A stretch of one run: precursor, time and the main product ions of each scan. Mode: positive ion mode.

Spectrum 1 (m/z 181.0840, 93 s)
tall, over 40% at m/z 163.0618, 138.0668, 163.0396, 97.9691.
medium, 10 to 40% at m/z 137.0835, 135.0432, 135.0675, 141.9589, 108.0560, 110.0723.

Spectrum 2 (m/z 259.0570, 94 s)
tall, over 40% at m/z 179.9625.
medium, 10 to 40% at m/z 134.9570, 178.9473, 101.9491, 180.9444, 136.9550, 136.9306.
short, up to 10% at m/z 180.9699, 199.0264, 135.9565.

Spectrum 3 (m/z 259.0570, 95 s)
tall, over 40% at m/z 179.9639, 134.9554.
medium, 10 to 40% at m/z 180.9434, 178.9465, 101.9494, 136.9558, 136.9324, 135.9588.
short, up to 10% at m/z 162.9746, 163.0388.

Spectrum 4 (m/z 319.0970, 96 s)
tall, over 40% at m/z 151.0396, 139.0399.
medium, 10 to 40% at m/z 163.0394, 181.0508, 301.0710, 259.0594, 152.0444, 193.0504, 153.0540, 233.0805.

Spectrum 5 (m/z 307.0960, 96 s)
tall, over 40% at m/z 139.0396.
medium, 10 to 40% at m/z 230.9145, 163.0404, 181.0517.
short, up to 10% at m/z 140.0441, 151.0386.

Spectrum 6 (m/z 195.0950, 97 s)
tall, over 40% at m/z 138.0664.
medium, 10 to 40% at m/z 133.9489, 113.9635, 118.9250, 134.9566.
short, up to 10% at m/z 135.0440, 115.9389, 140.0475, 110.0729, 72.9380.

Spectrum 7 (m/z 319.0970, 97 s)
tall, over 40% at m/z 151.0409, 139.0397.
medium, 10 to 40% at m/z 163.0395, 181.0519, 301.0714, 259.0639, 193.0506, 179.0334, 269.0509, 233.0813.

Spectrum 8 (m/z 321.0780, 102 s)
tall, over 40% at m/z 139.0398.
medium, 10 to 40% at m/z 275.0548, 183.0296, 303.0498, 151.0387, 125.0244, 257.0446, 229.0495, 140.0433.
short, up to 10% at m/z 247.0593.

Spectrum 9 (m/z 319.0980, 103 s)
tall, over 40% at m/z 139.0397, 151.0394.
medium, 10 to 40% at m/z 305.0659, 155.0343, 163.0394.
short, up to 10% at m/z 189.0547, 303.0500, 181.0489, 169.0472, 275.0586.

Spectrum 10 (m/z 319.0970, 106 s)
tall, over 40% at m/z 151.0396, 139.0392.
medium, 10 to 40% at m/z 163.0393, 181.0493, 301.0706, 193.0503, 259.0577.
short, up to 10% at m/z 153.0566, 233.0802, 169.0491.

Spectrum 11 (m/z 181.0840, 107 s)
tall, over 40% at m/z 124.0511, 97.9697.
medium, 10 to 40% at m/z 141.9595.
short, up to 10% at m/z 139.0012, 125.0496, 165.0183, 96.0563, 98.9613, 100.9316, 137.0847.

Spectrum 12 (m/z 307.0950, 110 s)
tall, over 40% at m/z 139.0392, 230.9168.
medium, 10 to 40% at m/z 221.9845, 163.0386, 140.0432, 168.9178, 249.0376, 265.9812, 180.9607, 272.1500.

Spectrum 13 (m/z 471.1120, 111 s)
tall, over 40% at m/z 319.0821, 153.0187.
medium, 10 to 40% at m/z 259.0584, 320.0846, 151.0392, 163.0397, 301.0706, 139.0402.
short, up to 10% at m/z 261.0759, 305.0685.

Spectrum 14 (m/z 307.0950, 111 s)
tall, over 40% at m/z 139.0407, 230.9157.
medium, 10 to 40% at m/z 181.0475, 169.0718.
short, up to 10% at m/z 145.0460, 79.0243, 221.9815, 151.0388, 307.0993, 180.9575.

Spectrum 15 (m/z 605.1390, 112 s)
tall, over 40% at m/z 279.0492, 219.0302, 357.0609, 153.0197, 139.0383, 417.0782.
medium, 10 to 40% at m/z 267.0510, 435.0938, 315.0511, 319.0807.

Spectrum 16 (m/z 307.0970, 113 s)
tall, over 40% at m/z 139.0397.
medium, 10 to 40% at m/z 230.9170, 163.0391.
short, up to 10% at m/z 181.0487, 140.0430, 151.0387, 247.0061.

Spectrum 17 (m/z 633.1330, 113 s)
tall, over 40% at m/z 313.0558.
medium, 10 to 40% at m/z 314.0589, 295.0449.
short, up to 10% at m/z 463.0863, 267.0509, 139.0391.

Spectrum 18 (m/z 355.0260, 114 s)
tall, over 40% at m/z 164.9674.
medium, 10 to 40% at m/z 317.9814, 139.0350, 145.0439, 313.0852, 174.0585, 145.0529, 314.9941, 248.9934, 139.0450.

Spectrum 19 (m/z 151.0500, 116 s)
tall, over 40% at m/z 113.9647, 123.0446, 72.9372, 133.0291.
medium, 10 to 40% at m/z 111.9688.
short, up to 10% at m/z 95.0508, 132.9407, 107.0501, 134.0335, 135.0446.

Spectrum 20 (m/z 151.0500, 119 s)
tall, over 40% at m/z 113.9642, 72.9378.
medium, 10 to 40% at m/z 123.0454.
short, up to 10% at m/z 111.9693, 111.9866.

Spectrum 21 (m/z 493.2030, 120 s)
tall, over 40% at m/z 175.1082.
medium, 10 to 40% at m/z 158.0812, 176.1105.
short, up to 10% at m/z 319.0819.

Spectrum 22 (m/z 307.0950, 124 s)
tall, over 40% at m/z 139.0395.
medium, 10 to 40% at m/z 230.9185, 163.0390.
short, up to 10% at m/z 140.0424, 151.0399, 181.0459, 147.0461.

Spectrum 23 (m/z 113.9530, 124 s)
tall, over 40% at m/z 72.9376, 77.0387.
medium, 10 to 40% at m/z 89.0379, 74.0060, 81.0494, 70.0661, 91.0529, 72.0440, 74.0602, 102.0189.

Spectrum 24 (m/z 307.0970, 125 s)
tall, over 40% at m/z 139.0392.
medium, 10 to 40% at m/z 230.9165, 181.0515, 151.0406.
short, up to 10% at m/z 140.0423, 163.0404, 289.0676, 191.0014.

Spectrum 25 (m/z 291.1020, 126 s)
tall, over 40% at m/z 139.0399, 123.0448.
medium, 10 to 40% at m/z 165.0552, 147.0447, 207.0652.
short, up to 10% at m/z 140.0428.

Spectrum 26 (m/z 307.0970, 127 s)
tall, over 40% at m/z 139.0398.
medium, 10 to 40% at m/z 230.9164, 163.0399, 151.0392.
short, up to 10% at m/z 140.0406, 112.0754, 181.0490, 150.9516, 228.9901, 147.0452.

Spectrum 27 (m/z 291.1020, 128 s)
tall, over 40% at m/z 139.0395.
medium, 10 to 40% at m/z 123.0447, 207.0630, 165.0579, 147.0445, 140.0443.
short, up to 10% at m/z 165.0496, 233.0473, 223.0492, 167.0364.

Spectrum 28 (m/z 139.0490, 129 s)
tall, over 40% at m/z 98.9623, 102.0135, 86.0046.
medium, 10 to 40% at m/z 76.9988, 111.0439, 116.0053, 100.9589, 121.0316, 79.0189, 93.0327.

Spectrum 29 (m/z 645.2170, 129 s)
tall, over 40% at m/z 175.1084.
medium, 10 to 40% at m/z 471.0926, 319.0814, 195.0882.
short, up to 10% at m/z 176.1110, 158.0820, 301.0712, 472.0958, 320.0849.

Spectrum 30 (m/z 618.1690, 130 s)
tall, over 40% at m/z 301.0704, 471.0912, 319.0825, 195.0865.
medium, 10 to 40% at m/z 302.0749, 472.0974, 163.0399, 151.0427, 321.0627, 485.0734.

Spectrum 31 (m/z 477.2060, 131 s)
tall, over 40% at m/z 175.1085, 303.0863.
medium, 10 to 40% at m/z 194.0797, 284.0198.
short, up to 10% at m/z 176.1113, 158.0820, 304.0897.

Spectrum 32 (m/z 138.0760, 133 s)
tall, over 40% at m/z 110.0723.
medium, 10 to 40% at m/z 83.0610, 123.0440, 98.9623, 69.0448.
short, up to 10% at m/z 109.0408, 111.0741, 97.0401, 86.0043, 116.0056.

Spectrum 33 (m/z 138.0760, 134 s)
tall, over 40% at m/z 122.0247, 110.0726, 98.9620, 94.0287.
medium, 10 to 40% at m/z 86.0056, 83.0614, 100.9581, 96.9598, 76.9993, 112.0389.

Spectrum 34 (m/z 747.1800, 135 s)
tall, over 40% at m/z 305.0662, 289.0714, 287.0554.
medium, 10 to 40% at m/z 275.0555, 139.0395, 151.0387, 443.0989, 425.0874, 247.0604, 127.0406.

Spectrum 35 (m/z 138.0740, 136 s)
tall, over 40% at m/z 98.9622, 110.0710.
medium, 10 to 40% at m/z 86.0042, 100.9559, 98.9832, 111.0459, 107.0003, 121.0272, 122.0379, 123.0443.

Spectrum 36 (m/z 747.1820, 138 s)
tall, over 40% at m/z 287.0551, 305.0662, 443.0957, 275.0561, 425.0851, 273.0774, 127.0400.
medium, 10 to 40% at m/z 317.0623, 409.0930, 139.0389.

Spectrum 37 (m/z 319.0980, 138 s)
tall, over 40% at m/z 153.0186, 139.0413, 151.0400, 243.0282, 275.0517.
medium, 10 to 40% at m/z 163.0384, 245.0462, 305.0674, 303.0487, 259.0583.

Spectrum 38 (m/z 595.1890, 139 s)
tall, over 40% at m/z 457.1129.
medium, 10 to 40% at m/z 541.1356, 458.1151, 427.1032, 577.1564, 559.1467, 475.1227, 409.0918, 481.1132, 439.1024.

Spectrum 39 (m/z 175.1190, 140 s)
tall, over 40% at m/z 107.0005, 134.9541, 158.0825, 145.0300, 149.0603.
medium, 10 to 40% at m/z 137.0602, 116.0078, 151.0392, 86.0030, 97.9950.

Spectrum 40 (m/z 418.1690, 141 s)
tall, over 40% at m/z 250.1078.
medium, 10 to 40% at m/z 205.0500, 251.1111, 400.1389, 262.1075.
short, up to 10% at m/z 327.0857.

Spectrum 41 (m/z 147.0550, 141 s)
tall, over 40% at m/z 119.0502, 91.0549.
short, up to 10% at m/z 120.0532, 92.0582.

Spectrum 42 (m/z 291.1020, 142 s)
tall, over 40% at m/z 139.0398, 123.0450.
medium, 10 to 40% at m/z 165.0554, 147.0448, 207.0657.
short, up to 10% at m/z 140.0431, 139.0741.

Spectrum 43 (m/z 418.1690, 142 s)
tall, over 40% at m/z 250.1077.
medium, 10 to 40% at m/z 400.1391, 262.1089, 205.0503, 251.1104.
short, up to 10% at m/z 327.0860, 355.0802, 139.0396, 401.1392, 177.0538.

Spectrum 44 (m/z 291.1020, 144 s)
tall, over 40% at m/z 139.0399, 123.0449.
medium, 10 to 40% at m/z 165.0556, 147.0450, 207.0655.
short, up to 10% at m/z 140.0428.

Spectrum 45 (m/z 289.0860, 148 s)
tall, over 40% at m/z 139.0392.
medium, 10 to 40% at m/z 123.0441, 165.0555.
short, up to 10% at m/z 163.0395, 205.0497, 147.0440, 206.9739, 151.0406, 140.0429.

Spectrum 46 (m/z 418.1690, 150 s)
tall, over 40% at m/z 250.1079.
medium, 10 to 40% at m/z 400.1393, 262.1080, 205.0496, 327.0874, 251.1105, 355.0810.
short, up to 10% at m/z 274.1071, 139.0398, 401.1428.

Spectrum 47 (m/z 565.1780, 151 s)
tall, over 40% at m/z 427.1027, 511.1236, 529.1343, 409.0923, 547.1447, 499.1241, 481.1130, 469.1132, 445.1114, 457.1124.

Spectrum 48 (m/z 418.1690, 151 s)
tall, over 40% at m/z 250.1080.
medium, 10 to 40% at m/z 205.0498, 251.1109, 400.1393, 262.1078.
short, up to 10% at m/z 327.0858.

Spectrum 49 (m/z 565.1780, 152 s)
tall, over 40% at m/z 427.1024, 409.0921, 511.1244, 529.1343.
medium, 10 to 40% at m/z 547.1450, 481.1131, 499.1247, 428.1065, 379.0811, 512.1276.

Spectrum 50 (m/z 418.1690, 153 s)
tall, over 40% at m/z 250.1078.
medium, 10 to 40% at m/z 400.1385, 205.0509, 251.1115, 262.1086.
short, up to 10% at m/z 139.0409, 327.0862, 401.1406, 355.0802.

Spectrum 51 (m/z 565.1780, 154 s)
tall, over 40% at m/z 427.1025, 409.0917, 511.1236, 529.1342.
medium, 10 to 40% at m/z 547.1431, 481.1122, 379.0815, 499.1242, 428.1062, 512.1273.

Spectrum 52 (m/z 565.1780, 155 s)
tall, over 40% at m/z 529.1331, 547.1452, 511.1228, 427.1017, 397.0918, 469.1133, 409.0916, 499.1234, 457.1118, 445.1108.

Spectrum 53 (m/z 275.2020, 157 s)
tall, over 40% at m/z 195.9358, 165.9382, 202.1238, 197.9398.
medium, 10 to 40% at m/z 258.1624, 233.0462, 128.1178, 149.9434, 86.0971, 150.9492.

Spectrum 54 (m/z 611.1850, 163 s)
tall, over 40% at m/z 175.1093, 303.0504.
medium, 10 to 40% at m/z 287.0492, 287.0655, 304.0508, 319.0443.
short, up to 10% at m/z 481.0933, 439.0984, 158.0825, 139.0394.

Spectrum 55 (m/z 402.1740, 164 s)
tall, over 40% at m/z 250.1077.
medium, 10 to 40% at m/z 205.0500, 384.1440, 262.1087, 251.1106.
short, up to 10% at m/z 311.0904, 274.1078, 385.1468, 177.0537, 339.0843.

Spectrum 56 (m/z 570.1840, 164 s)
tall, over 40% at m/z 250.1074, 262.1079.
medium, 10 to 40% at m/z 400.1389, 251.1113.
short, up to 10% at m/z 205.0500, 263.1107, 401.1422, 153.0183.

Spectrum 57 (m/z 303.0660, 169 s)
tall, over 40% at m/z 179.0343.
medium, 10 to 40% at m/z 153.0187, 287.0550, 139.0400, 203.0338.
short, up to 10% at m/z 180.0383, 153.0553, 257.0432, 111.0087, 133.0282.

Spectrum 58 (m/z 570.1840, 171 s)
tall, over 40% at m/z 262.1073, 400.1384.
medium, 10 to 40% at m/z 355.0806, 263.1114, 238.1073, 401.1419, 250.1072, 327.0848.
short, up to 10% at m/z 217.0501, 356.0840.

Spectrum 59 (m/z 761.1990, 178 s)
tall, over 40% at m/z 319.0810, 289.0713, 301.0713, 303.0854.
medium, 10 to 40% at m/z 285.0761, 123.0446, 139.0397, 457.1134, 423.1069, 439.1023.

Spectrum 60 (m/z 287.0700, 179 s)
tall, over 40% at m/z 139.0393.
medium, 10 to 40% at m/z 158.0831, 196.1333, 242.1395, 153.0200, 121.0277, 163.0393, 168.9185.
short, up to 10% at m/z 158.0738, 205.0490.

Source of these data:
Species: Camellia sinensis
Material: green tea
Project: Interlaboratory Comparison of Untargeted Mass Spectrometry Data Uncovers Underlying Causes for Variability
